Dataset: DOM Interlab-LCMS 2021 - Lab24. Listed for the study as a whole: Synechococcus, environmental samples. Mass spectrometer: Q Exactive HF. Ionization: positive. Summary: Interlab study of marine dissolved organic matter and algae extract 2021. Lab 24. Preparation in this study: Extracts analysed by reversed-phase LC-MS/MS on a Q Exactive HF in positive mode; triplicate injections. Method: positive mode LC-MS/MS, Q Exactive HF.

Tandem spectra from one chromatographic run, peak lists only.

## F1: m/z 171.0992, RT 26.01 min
<peaks>
• 61.9166 (40)
• 69.0700 (86)
• 83.0856 (59)
• 89.0710 (92)
• 111.0440 (55)
• 120.9201 (45)
• 125.0962 (79)
• 135.0809 (72)
• 135.1175 (47)
• 153.0914 (57)
• 153.1027 (60)
• 171.0994 (999)
</peaks>

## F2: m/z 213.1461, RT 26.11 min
<peaks>
• 129.8430 (33)
• 135.8848 (36)
• 150.0581 (34)
• 181.0866 (33)
• 213.1463 (999)
</peaks>

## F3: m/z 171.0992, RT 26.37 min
<peaks>
• 69.0700 (102)
• 83.0856 (57)
• 111.0805 (83)
• 118.9338 (47)
• 125.0962 (64)
• 135.0808 (62)
• 135.1168 (49)
• 153.0911 (67)
• 154.0859 (76)
• 171.0993 (999)
</peaks>

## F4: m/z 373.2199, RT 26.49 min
<peaks>
• 58.0481 (47)
• 61.0203 (49)
• 67.9584 (52)
• 93.9748 (56)
• 150.1916 (60)
• 216.1448 (218)
• 304.1590 (98)
• 373.2200 (999)
</peaks>

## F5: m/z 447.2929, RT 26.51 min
<peaks>
• 129.0504 (63)
• 149.0235 (169)
• 162.2030 (58)
• 168.1562 (55)
• 217.7866 (111)
• 217.7984 (101)
• 232.7843 (59)
• 318.0013 (53)
• 337.8271 (56)
• 353.9286 (62)
• 400.2528 (64)
• 447.2930 (999)
</peaks>

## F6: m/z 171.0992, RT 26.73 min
<peaks>
• 69.0701 (83)
• 74.0010 (47)
• 83.0856 (91)
• 89.0711 (68)
• 97.0650 (72)
• 109.1011 (56)
• 111.0443 (58)
• 125.0962 (77)
• 154.0866 (70)
• 171.0993 (999)
</peaks>

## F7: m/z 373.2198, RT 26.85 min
<peaks>
• 66.9604 (38)
• 99.8763 (43)
• 114.9908 (45)
• 123.0448 (45)
• 144.9525 (42)
• 149.1253 (43)
• 205.8797 (46)
• 215.9705 (40)
• 271.9836 (42)
• 302.8409 (42)
• 373.2194 (999)
</peaks>

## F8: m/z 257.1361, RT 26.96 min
<peaks>
• 102.1267 (53)
• 108.1264 (55)
• 120.1253 (63)
• 128.9381 (64)
• 257.1365 (999)
</peaks>

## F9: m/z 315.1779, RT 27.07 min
<peaks>
• 52.9134 (38)
• 75.0467 (34)
• 91.8802 (47)
• 96.0323 (41)
• 315.1781 (999)
</peaks>

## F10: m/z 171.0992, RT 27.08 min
<peaks>
• 69.0700 (85)
• 83.0857 (76)
• 101.0659 (58)
• 107.0856 (61)
• 109.1012 (84)
• 111.0437 (72)
• 125.0961 (71)
• 135.1169 (86)
• 154.0861 (65)
• 171.0993 (999)
</peaks>

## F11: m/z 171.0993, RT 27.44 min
<peaks>
• 83.0857 (66)
• 111.0807 (70)
• 111.1172 (51)
• 125.0966 (65)
• 127.0139 (67)
• 153.0910 (122)
• 154.0865 (66)
• 171.0995 (999)
</peaks>

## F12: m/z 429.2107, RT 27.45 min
<peaks>
• 287.9214 (60)
• 317.0856 (330)
• 362.3281 (75)
• 429.2115 (999)
</peaks>
